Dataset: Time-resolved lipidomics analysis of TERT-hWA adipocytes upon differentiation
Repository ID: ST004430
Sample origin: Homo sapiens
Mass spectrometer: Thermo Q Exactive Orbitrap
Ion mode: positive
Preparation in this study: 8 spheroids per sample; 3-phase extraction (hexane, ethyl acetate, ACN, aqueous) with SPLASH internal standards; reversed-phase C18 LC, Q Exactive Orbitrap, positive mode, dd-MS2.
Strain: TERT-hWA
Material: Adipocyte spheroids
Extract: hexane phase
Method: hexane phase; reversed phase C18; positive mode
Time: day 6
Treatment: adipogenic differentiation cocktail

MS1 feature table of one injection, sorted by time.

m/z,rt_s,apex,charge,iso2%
945.5811,1030,5.6e4,-,-
272.2224,1030,4.7e4,-,-
887.6535,1032,1.6e5,1,-
929.6064,1032,1.2e5,-,-
400.2337,1032,4.4e4,-,-
918.8107,1032,4.3e4,-,-
303.2896,1035,5.2e4,-,-
488.9560,1035,4.6e4,-,-
964.7861,1035,4.2e4,-,-
759.5904,1038,8.3e4,-,-
861.6384,1038,5.7e4,-,-
295.2119,1038,4.7e4,-,-
987.6842,1040,9.1e4,-,-
921.7521,1040,5.6e4,-,-
429.2614,1040,5.0e4,-,-
505.3645,1040,4.3e4,-,-
1003.6588,1043,1.7e5,1,-
757.6335,1046,5.6e4,-,-
338.2691,1046,4.6e4,-,-
329.1575,1046,4.2e4,-,-
460.3063,1046,3.9e4,-,-
385.1542,1046,3.8e4,-,-
350.9875,1049,8.7e4,-,-
420.9686,1049,4.7e4,-,-
352.1031,1049,4.2e4,-,-
863.6540,1051,2.0e5,1,-
712.6461,1051,6.9e4,-,-
391.1076,1051,5.5e4,-,-
385.2353,1051,5.3e4,-,-
717.6011,1051,4.7e4,-,-
381.3411,1051,4.2e4,-,-
289.1415,1051,4.2e4,-,-
293.2098,1051,3.7e4,-,-
1072.7406,1054,8.2e4,-,-
371.8850,1054,3.9e4,-,-
359.8592,1056,5.3e4,-,-
455.3140,1056,4.8e4,-,-
887.6521,1059,1.2e5,1,-
825.6382,1059,9.9e4,-,-
872.6831,1062,1.6e5,-,-
567.3222,1062,8.2e4,-,-
271.0331,1062,6.0e4,-,-
557.4460,1062,5.2e4,-,-
267.1206,1062,5.0e4,-,-
311.1469,1062,4.9e4,-,-
906.8271,1062,4.6e4,-,-
436.8714,1062,4.4e4,-,-
285.1312,1062,4.4e4,-,-
252.2172,1062,3.9e4,-,-
338.2324,1062,3.7e4,-,-
288.2253,1062,3.6e4,-,-
441.2983,1064,2.0e5,-,-
778.6932,1064,2.0e5,1,-
783.6484,1064,1.9e5,1,-
1128.3179,1064,1.9e5,1,108
923.7117,1064,8.4e4,1,-
262.0507,1064,4.7e4,-,-
272.9414,1064,4.5e4,-,-
268.1991,1064,4.0e4,-,-
918.7560,1067,1.0e5,1,-
337.2352,1067,4.9e4,-,-
266.1966,1067,4.4e4,-,-
253.1419,1067,4.2e4,-,-
283.1902,1067,4.0e4,-,-
752.6777,1070,1.0e5,-,-
757.6331,1070,8.5e4,-,-
311.2562,1070,6.7e4,-,-
394.3019,1070,5.8e4,-,-
831.7261,1070,5.5e4,-,-
488.9561,1070,4.1e4,-,-
352.9832,1070,3.8e4,-,-
277.1421,1070,3.5e4,-,-
984.7440,1072,1.6e5,1,-
384.2080,1072,7.6e4,-,-
429.8440,1072,4.1e4,-,-
835.6794,1075,8.8e4,1,-
923.7883,1075,7.3e4,-,-
271.1155,1075,6.1e4,-,-
442.3029,1075,5.7e4,-,-
257.0998,1075,4.4e4,-,-
338.2691,1075,4.3e4,-,-
567.8927,1075,4.0e4,-,-
336.1290,1078,1.1e5,-,-
830.7233,1078,1.1e5,-,-
285.2426,1078,4.6e4,-,-
631.8098,1078,4.4e4,-,-
399.1786,1078,4.0e4,-,-
316.2120,1078,3.7e4,-,-
454.2936,1080,5.9e4,-,-
439.8724,1083,5.0e4,-,-
699.7972,1083,4.5e4,-,-
818.7874,1086,1.8e5,-,-
1027.6422,1086,6.0e4,-,-
400.2976,1086,5.4e4,-,-
429.3194,1086,5.4e4,-,-
271.2270,1086,5.2e4,-,-
368.2646,1086,4.6e4,-,-
460.3060,1086,4.4e4,-,-
964.7855,1086,4.4e4,-,-
860.7721,1088,2.1e5,1,-
547.4724,1088,1.7e5,-,-
881.6350,1088,9.5e4,1,-
959.6527,1088,8.9e4,-,-
450.3583,1088,7.5e4,-,-
541.4513,1088,5.5e4,-,-
944.7693,1088,5.3e4,-,-
322.2227,1088,4.9e4,-,-
563.3701,1088,4.6e4,-,-
278.2692,1088,4.0e4,-,-
856.7399,1094,1.2e5,1,-
987.6833,1094,8.6e4,1,-
462.1471,1094,6.6e4,-,-
521.4569,1094,6.4e4,-,-
448.3509,1094,6.1e4,-,-
666.6872,1094,5.4e4,-,-
285.2982,1094,4.8e4,-,-
736.5439,1094,4.7e4,-,-
385.7753,1094,4.6e4,-,-
384.3473,1094,4.4e4,-,-
862.7852,1097,1.5e5,1,-
480.1584,1097,4.6e4,-,-
838.8392,1099,1.1e5,-,-
1187.9407,1099,6.9e4,-,-
268.1757,1099,5.7e4,-,-
762.8208,1099,5.3e4,-,-
422.2903,1099,4.2e4,-,-
928.8331,1102,5.8e4,-,-
868.6729,1102,5.4e4,-,-
332.9994,1102,5.0e4,-,-
476.9046,1102,4.1e4,-,-
918.8126,1105,5.7e4,-,-
385.2924,1105,4.7e4,-,-
514.8761,1105,4.7e4,-,-
283.1753,1105,4.6e4,-,-
271.2270,1105,4.4e4,-,-
283.1903,1105,4.4e4,-,-
740.6772,1108,2.0e5,1,-
882.7547,1108,1.1e5,1,-
745.6328,1108,1.1e5,-,-
265.1802,1108,5.8e4,-,-
368.2919,1108,5.4e4,-,-
615.4877,1108,4.6e4,-,-
391.1078,1110,5.3e4,-,-
304.1756,1110,4.4e4,-,-
385.2352,1110,4.2e4,-,-
949.8056,1113,5.9e4,-,-
429.2615,1113,4.6e4,-,-
887.7113,1116,6.1e4,-,-
332.9158,1116,4.7e4,-,-
356.3889,1116,4.6e4,-,-
470.8125,1118,5.6e4,-,-
777.8134,1121,5.2e4,-,-
987.6845,1124,1.7e5,1,-
1003.6595,1124,1.1e5,1,-
1010.7609,1124,8.0e4,-,-
349.0604,1124,6.4e4,-,-
908.7709,1124,6.0e4,-,-
754.6933,1124,5.7e4,-,-
751.5628,1124,4.6e4,-,-
827.6542,1126,2.2e5,1,-
302.1448,1126,2.2e5,-,-
553.4601,1126,1.9e5,-,-
442.3033,1126,5.3e4,-,-
285.2427,1126,4.8e4,-,-
272.2224,1126,4.6e4,-,-
702.8646,1129,2.0e5,-,-
359.2408,1129,1.7e5,-,-
750.7945,1129,9.7e4,-,-
348.9904,1129,9.4e4,-,-
301.9006,1129,8.7e4,-,-
972.8027,1129,7.4e4,-,-
299.1470,1129,6.2e4,-,-
276.2173,1129,5.3e4,-,-
293.1734,1129,5.2e4,-,-
317.3052,1129,5.2e4,-,-
311.1469,1129,4.7e4,-,-
606.7880,1129,4.5e4,-,-
863.7111,1132,2.0e5,1,-
946.7866,1132,1.3e5,1,-
785.6637,1132,1.1e5,1,-
951.7416,1132,9.1e4,1,-
499.9053,1132,6.1e4,-,-
879.6851,1132,6.0e4,-,-
338.2691,1132,5.8e4,-,-
394.3018,1132,5.3e4,-,-
265.1423,1132,4.9e4,-,-
780.7088,1134,1.7e5,1,-
554.4630,1134,7.8e4,-,-
446.8884,1134,7.4e4,-,-
1156.8343,1134,6.7e4,-,-
959.7474,1137,1.9e5,1,-
975.7213,1137,1.4e5,1,-
538.8002,1137,5.6e4,-,-
889.7246,1140,9.8e4,-,-
256.8507,1140,8.1e4,-,-
400.2333,1140,5.2e4,-,-
285.2983,1140,4.9e4,-,-
1133.7580,1142,1.1e5,-,-
926.8087,1142,8.5e4,-,-
754.6934,1142,6.0e4,-,-
